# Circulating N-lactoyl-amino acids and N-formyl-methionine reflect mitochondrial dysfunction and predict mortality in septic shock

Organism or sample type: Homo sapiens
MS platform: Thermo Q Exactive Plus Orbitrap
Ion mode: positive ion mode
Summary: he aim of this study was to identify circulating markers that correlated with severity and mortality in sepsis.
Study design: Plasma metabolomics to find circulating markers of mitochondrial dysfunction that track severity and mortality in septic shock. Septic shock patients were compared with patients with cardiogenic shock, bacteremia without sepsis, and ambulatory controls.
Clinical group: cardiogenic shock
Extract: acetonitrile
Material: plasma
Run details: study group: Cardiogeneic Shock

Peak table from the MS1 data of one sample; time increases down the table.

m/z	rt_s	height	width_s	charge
130.050	310	3.8e5	13	-
156.077	310	3.6e5	15	-
203.063	310	3.4e5	12	-
133.032	310	3.4e5	10	-
203.044	310	3.3e5	12	-
175.071	310	2.8e5	6	-
82.945	310	2.6e5	8	-
97.028	310	2.4e5	7	-
239.106	310	2.1e5	9	-
144.065	310	2.1e5	12	-
158.045	310	2.0e5	5	-
127.039	310	2.0e5	8	-
339.038	310	1.8e5	9	-
317.128	310	1.6e5	5	-
102.045	310	1.6e5	8	-
163.060	310	1.6e5	7	-
238.074	310	1.5e5	5	-
299.139	310	1.2e5	12	-
121.065	310	1.2e5	7	-
283.116	310	1.1e5	6	-
172.071	310	1.1e5	13	-
337.142	310	1.0e5	18	-
109.029	310	1.0e5	7	-
158.058	310	9.9e4	12	-
210.077	310	9.8e4	10	-
160.060	310	9.0e4	9	-
103.050	310	8.4e4	13	-
82.052	310	8.4e4	16	-
155.081	310	7.5e4	13	-
187.079	310	6.8e4	10	-
88.039	310	6.2e4	12	-
361.019	310	6.1e4	9	-
477.150	310	5.7e4	11	-
337.175	310	5.3e4	13	-
761.587	310	5.2e4	13	-
119.049	311	8.8e5	7	-
147.044	311	6.6e5	8	-
174.112	311	6.5e5	8	-
317.056	311	5.1e5	12	1
91.054	311	5.1e5	9	-
269.074	311	5.0e5	6	-
414.053	311	4.5e5	7	-
391.101	311	4.3e5	14	1
194.117	311	4.1e5	28	-
89.042	311	3.6e5	7	-
95.049	311	2.9e5	7	-
209.063	311	2.8e5	10	-
151.070	311	2.8e5	8	-
267.134	311	1.7e5	6	-
175.119	311	1.4e5	14	-
365.105	311	1.4e5	10	-
184.133	311	1.1e5	9	-
103.054	311	1.0e5	8	-
415.132	311	1.0e5	6	-
203.102	311	9.4e4	12	-
169.080	311	8.8e4	7	-
183.077	311	8.5e4	12	-
209.092	311	8.3e4	8	-
786.599	311	8.2e4	15	-
107.049	311	8.2e4	12	-
185.103	311	7.4e4	6	-
479.202	311	7.3e4	7	-
257.074	311	6.4e4	9	-
134.060	311	6.0e4	18	-
465.212	311	6.0e4	13	-
201.160	311	6.0e4	11	-
525.121	311	5.9e4	7	-
479.228	311	5.3e4	13	-
214.118	311	4.8e4	7	-
229.118	311	4.6e4	11	-
114.066	312	1.0e6	32	-
80.049	312	8.8e5	29	-
132.065	312	8.0e5	3	-
277.089	312	4.4e5	6	-
301.118	312	2.3e5	11	-
259.005	312	2.2e5	4	-
323.100	312	1.9e5	6	-
281.113	312	1.8e5	5	-
347.095	312	1.7e5	7	-
285.116	312	1.7e5	6	-
254.088	312	1.7e5	6	-
96.044	312	9.2e4	26	-
79.042	312	8.7e4	6	-
402.146	312	7.8e4	10	-
150.086	312	7.5e4	12	-
409.112	312	6.6e4	5	-
407.075	312	6.0e4	13	-
173.128	312	5.9e4	17	-
158.118	312	4.9e4	11	-
120.065	314	2.1e5	13	-
680.369	314	1.5e5	6	-
179.048	314	1.5e5	5	-
307.026	314	1.3e5	14	-
313.046	314	9.3e4	15	-
112.076	314	6.1e4	30	-
100.039	314	5.5e4	22	-
366.116	315	1.1e6	5	-
372.136	315	8.2e5	5	-
302.121	315	7.4e5	5	-
413.141	315	5.6e5	4	-
